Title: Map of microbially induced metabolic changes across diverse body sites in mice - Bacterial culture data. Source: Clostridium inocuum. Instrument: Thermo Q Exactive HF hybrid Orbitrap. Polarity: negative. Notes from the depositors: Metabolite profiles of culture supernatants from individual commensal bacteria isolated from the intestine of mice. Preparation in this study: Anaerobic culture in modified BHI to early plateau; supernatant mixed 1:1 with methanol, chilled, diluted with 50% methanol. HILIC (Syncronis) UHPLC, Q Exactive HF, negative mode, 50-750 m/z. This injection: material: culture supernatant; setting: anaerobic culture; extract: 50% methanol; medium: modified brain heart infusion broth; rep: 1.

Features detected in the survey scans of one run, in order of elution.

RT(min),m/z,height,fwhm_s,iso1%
4.52,322.103,2.7e4,6,-
4.52,298.139,2.0e4,9,-
4.52,331.092,1.4e4,4,-
4.52,398.090,1.2e4,19,-
4.52,136.909,1.1e4,22,-
4.52,151.996,1.0e4,30,-
4.52,250.071,9.9e3,5,-
4.54,185.949,5.4e4,10,-
4.54,160.841,3.4e4,54,-
4.54,89.019,1.0e4,17,-
4.55,339.198,4.4e4,15,19
4.55,374.129,3.4e4,54,-
4.55,320.074,2.5e4,39,-
4.55,102.956,2.5e4,23,-
4.55,443.190,1.8e4,10,-
4.55,183.027,1.7e4,8,-
4.55,215.885,1.6e4,21,-
4.55,180.899,1.6e4,24,-
4.55,219.076,1.0e4,4,-
4.56,244.849,6.1e4,18,-
4.56,369.114,3.7e4,32,-
4.56,235.925,3.7e4,47,-
4.56,157.036,3.3e4,5,-
4.56,416.166,2.0e4,5,-
4.56,188.932,1.7e4,27,-
4.56,229.938,1.2e4,24,-
4.56,385.171,1.1e4,5,-
4.56,322.072,1.0e4,28,-
4.57,128.959,5.1e4,55,-
4.57,89.009,3.3e4,10,-
4.57,304.114,1.4e4,8,-
4.57,430.028,1.1e4,56,-
4.57,227.053,1.0e4,9,-
4.58,284.098,1.5e4,25,-
4.58,130.058,1.3e4,8,-
4.58,376.113,1.2e4,4,-
4.58,298.176,1.1e4,5,-
4.58,125.873,1.0e4,21,-
4.60,325.183,9.2e4,13,-
4.60,173.056,9.0e4,6,6
4.60,113.035,5.6e4,6,-
4.60,102.948,5.3e4,28,-
4.60,225.061,3.7e4,12,-
4.60,261.087,3.1e4,4,-
4.60,257.818,2.9e4,8,-
4.60,213.888,2.5e4,21,-
4.60,143.046,1.9e4,6,-
4.60,192.928,1.5e4,20,-
4.60,331.103,1.5e4,23,-
4.60,258.914,1.4e4,23,-
4.60,228.087,1.3e4,6,-
4.60,302.087,1.3e4,5,-
4.60,190.949,1.1e4,43,-
4.60,191.931,1.1e4,24,-
4.60,345.129,1.0e4,9,-
4.60,113.988,1.0e4,23,-
4.61,328.186,8.5e4,6,-
4.61,246.846,6.2e4,13,-
4.61,151.060,3.8e4,9,-
4.61,174.001,3.8e4,6,-
4.61,101.980,3.1e4,6,-
4.61,255.821,3.1e4,11,-
4.61,162.838,3.0e4,55,-
4.61,145.931,2.0e4,28,-
4.61,146.923,1.8e4,19,-
4.61,207.918,1.8e4,5,-
4.61,248.843,1.7e4,11,-
4.61,197.066,1.4e4,8,-
4.61,329.086,1.1e4,4,-
4.61,259.815,1.1e4,6,-
4.62,146.965,5.0e4,5,-
4.62,129.975,2.0e4,6,-
4.62,119.946,1.1e4,7,-
4.62,187.860,1.0e4,4,-
4.63,193.815,3.7e4,12,-
4.63,136.862,1.3e4,3,-
4.63,164.835,1.0e4,11,-
4.64,271.985,2.5e4,4,-
4.64,183.969,1.0e4,29,-
4.65,186.045,8.6e4,15,-
4.65,241.972,8.6e4,5,-
4.65,285.144,3.3e4,4,-
4.65,396.012,3.2e4,14,-
4.65,277.139,3.2e4,5,-
4.65,387.139,2.9e4,5,-
4.65,362.874,2.7e4,114,-
4.65,199.977,2.6e4,8,-
4.65,264.072,2.5e4,7,-
4.65,271.998,2.2e4,13,-
4.65,316.150,2.2e4,3,-
4.65,333.998,2.0e4,8,-
4.65,329.190,1.9e4,7,-
4.65,425.202,1.8e4,5,-
4.65,370.124,1.6e4,2,-
4.65,291.876,1.5e4,3,-
4.65,173.025,1.5e4,13,-
4.65,240.967,1.4e4,12,-
4.65,289.879,1.2e4,4,-
4.65,328.150,1.1e4,4,-
4.66,129.019,9.8e4,5,-
4.66,128.025,9.7e4,3,-
4.66,128.022,8.5e4,4,-
4.66,225.965,5.7e4,4,-
4.66,121.029,5.5e4,8,-
4.66,343.124,4.4e4,4,-
4.66,280.983,3.4e4,9,-
4.66,347.046,2.6e4,16,-
4.66,175.024,2.4e4,4,-
4.66,262.038,2.3e4,5,-
4.66,249.077,2.2e4,8,-
4.66,431.086,1.9e4,6,-
4.66,185.092,1.8e4,4,-
4.66,336.949,1.8e4,4,-
4.66,317.990,1.5e4,4,-
4.66,182.009,1.3e4,17,-
4.66,229.915,1.3e4,39,-
4.67,164.011,7.9e4,13,-
4.67,381.129,7.7e4,4,18
4.67,277.072,5.9e4,7,-
4.67,242.012,4.9e4,5,-
4.67,374.101,4.7e4,4,-
4.67,85.999,4.4e4,11,-
4.67,128.423,4.0e4,4,-
4.67,328.983,3.9e4,8,-
4.67,297.151,3.6e4,7,-
4.67,114.055,2.9e4,6,-
4.67,222.043,2.9e4,4,-
4.67,358.124,2.4e4,8,-
4.67,280.055,2.3e4,8,-
4.67,85.029,2.3e4,4,-
4.67,439.030,2.1e4,9,-
4.67,320.996,2.0e4,7,-
4.67,438.042,2.0e4,7,-
4.67,88.988,1.9e4,20,-
4.67,226.799,1.8e4,4,-
4.67,326.186,1.6e4,12,-
4.67,156.951,1.5e4,5,-
4.67,355.006,1.5e4,6,-
4.67,130.050,1.2e4,3,-
4.67,226.761,1.2e4,9,-
4.67,349.204,1.2e4,7,-
4.68,311.167,8.6e4,8,19
4.68,283.978,8.5e4,8,-
4.68,355.994,8.4e4,9,-
4.68,321.172,8.1e4,5,-
4.68,245.059,6.5e4,4,-
4.68,339.999,5.6e4,8,-
4.68,318.998,5.0e4,8,-
4.68,266.983,4.8e4,10,-
4.68,591.062,3.2e4,7,-
4.68,194.962,3.1e4,8,-
4.68,215.103,2.9e4,4,-
4.68,128.386,2.9e4,4,-
4.68,229.958,2.5e4,8,-
4.68,216.050,2.3e4,10,-
4.68,172.041,2.1e4,4,-
4.68,125.895,2.0e4,8,-
4.68,280.102,2.0e4,5,-
4.68,214.071,2.0e4,10,-
4.68,209.949,2.0e4,7,-
4.68,157.930,1.9e4,11,-
4.68,82.954,1.8e4,6,-
4.68,153.868,1.5e4,6,-
4.68,191.972,1.5e4,5,-
4.68,186.933,1.5e4,9,-
4.68,127.457,1.4e4,8,-
4.68,133.014,1.3e4,12,-
4.68,128.617,1.3e4,8,-
4.68,130.505,1.2e4,6,-
4.68,128.434,1.1e4,7,-
4.69,191.030,7.8e4,10,-
4.69,127.648,7.7e4,7,16
4.69,128.423,6.7e4,6,-
4.69,229.936,6.0e4,10,-
4.69,189.040,4.5e4,4,-
4.69,246.933,4.3e4,10,-
4.69,287.123,3.9e4,6,-
4.69,139.006,3.7e4,6,-
4.69,127.685,3.4e4,9,-
4.69,355.094,3.3e4,6,-
4.69,269.962,3.2e4,10,-
4.69,266.077,3.1e4,5,-
4.69,166.008,3.0e4,11,-
4.69,419.155,2.8e4,5,-
4.69,347.108,2.6e4,4,-
4.69,414.139,2.1e4,11,-
4.69,123.970,1.9e4,6,-
4.69,269.939,1.8e4,8,-
4.69,403.110,1.5e4,4,-
4.69,125.895,1.5e4,5,-
4.69,121.971,1.5e4,4,-
4.69,137.966,1.5e4,8,-
4.69,248.930,1.4e4,11,-
4.70,318.736,9.5e4,18,-
4.70,258.074,5.4e4,6,-
4.70,228.963,5.1e4,10,-
4.70,210.957,4.9e4,7,-
4.70,260.113,4.1e4,10,-
4.70,214.015,3.3e4,13,-
4.70,226.052,3.2e4,8,-
